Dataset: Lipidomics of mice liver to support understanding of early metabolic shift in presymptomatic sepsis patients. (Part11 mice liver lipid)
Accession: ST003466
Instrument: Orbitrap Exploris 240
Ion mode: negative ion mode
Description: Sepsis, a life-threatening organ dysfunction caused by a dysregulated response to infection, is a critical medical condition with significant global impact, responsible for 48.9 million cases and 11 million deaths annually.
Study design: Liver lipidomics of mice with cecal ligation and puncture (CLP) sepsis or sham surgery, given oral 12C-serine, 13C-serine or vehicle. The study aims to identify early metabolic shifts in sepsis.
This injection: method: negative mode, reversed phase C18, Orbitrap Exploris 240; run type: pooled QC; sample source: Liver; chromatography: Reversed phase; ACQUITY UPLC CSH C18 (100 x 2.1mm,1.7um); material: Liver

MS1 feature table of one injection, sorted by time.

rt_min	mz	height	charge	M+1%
3.57	727.122	4.9e5	1	41
3.57	700.003	4.8e5	1	57
3.57	653.080	4.7e5	1	53
3.57	693.969	1.9e5	1	40
3.58	744.047	2.5e5	-	-
3.58	935.104	1.9e5	1	85
3.58	746.049	1.8e5	-	-
3.61	630.007	3.7e5	1	50
3.61	593.117	3.1e5	1	49
3.61	640.036	2.9e5	1	47
3.62	219.845	2.7e5	-	-
3.62	221.842	1.6e5	-	-
3.63	785.089	6.2e5	1	64
3.65	341.049	2.8e5	-	-
3.66	299.002	2.7e5	-	-
3.71	1457.241	1.3e6	-	-
3.71	521.081	8.5e5	-	-
3.71	461.116	3.9e5	-	-
3.72	433.102	7.2e5	-	-
3.72	725.145	5.7e5	-	-
3.72	783.095	4.0e5	-	-
3.73	299.044	1.7e6	-	-
3.73	203.074	1.5e6	-	-
3.73	201.071	1.4e6	-	-
3.73	710.170	1.2e6	1	48
3.73	747.168	1.2e6	1	73
3.73	709.169	1.2e6	-	-
3.73	765.155	8.7e5	1	69
3.73	373.045	5.9e5	-	-
3.73	846.011	5.7e5	-	-
3.73	771.146	5.3e5	-	-
3.73	431.103	3.9e5	-	-
3.74	1460.238	1.7e6	-	-
3.74	746.167	1.5e6	-	-
3.74	507.121	1.4e6	1	40
3.74	754.178	1.3e6	-	-
3.74	849.123	1.3e6	1	61
3.74	764.156	1.1e6	-	-
3.74	1456.240	1.0e6	-	-
3.74	763.156	1.0e6	-	-
3.74	317.072	8.9e5	-	-
3.74	227.495	7.7e5	-	-
3.74	867.127	7.4e5	1	86
3.74	812.100	6.1e5	-	-
3.74	814.031	5.3e5	-	-
3.74	843.148	4.5e5	-	-
3.74	325.184	4.2e5	-	-
3.75	445.084	9.8e5	-	-
3.75	1462.235	8.2e5	-	-
3.75	813.103	6.1e5	1	72
3.75	816.154	4.0e5	-	-
3.75	310.931	3.9e5	-	-
3.76	773.143	7.5e5	-	-
3.76	446.085	4.9e5	-	-
3.77	565.109	1.3e6	1	50
3.77	830.096	6.8e5	-	-
3.78	868.049	3.7e5	-	-
3.80	645.130	1.6e6	1	42
3.80	870.048	2.7e5	-	-
3.80	443.248	2.4e5	-	-
3.81	822.062	5.2e5	1	43
3.81	844.014	2.9e5	-	-
3.81	848.009	2.4e5	-	-
3.81	754.075	2.3e5	-	-
3.81	718.125	1.6e5	-	-
3.82	744.046	5.1e5	1	41
3.82	847.011	2.3e5	-	-
3.82	834.042	1.9e5	-	-
3.82	736.016	1.6e5	-	-
3.83	812.116	2.4e5	-	-
3.86	505.051	2.6e5	1	39
3.87	721.131	9.9e5	1	71
3.87	774.039	9.5e5	1	69
3.87	784.068	6.6e5	-	-
3.87	748.145	5.1e5	1	63
3.87	641.107	1.8e5	1	52
3.87	744.134	1.7e5	1	47
3.89	785.089	7.6e5	1	63
3.90	493.242	3.2e5	-	-
3.92	722.149	3.0e5	-	-
3.93	841.502	3.6e5	1	55
3.93	705.097	2.5e5	1	71
3.94	783.113	3.7e5	1	68
3.94	839.990	2.0e5	1	86
3.94	719.118	1.8e5	-	-
3.95	831.093	1.3e6	1	67
4.00	671.098	5.4e5	-	-
4.01	672.098	3.8e5	-	-
4.01	673.098	3.1e5	1	38
4.01	797.125	2.4e5	1	71
4.01	444.106	2.3e5	1	35
4.01	495.221	2.3e5	-	-
4.01	412.192	2.0e5	1	33
4.01	383.189	1.9e5	1	32
4.01	294.885	1.9e5	-	-
4.01	1037.406	1.8e5	1	58
4.02	748.147	1.6e6	1	59
4.02	641.107	1.4e6	1	54
4.02	505.051	9.4e5	1	41
4.02	685.151	6.6e5	1	61
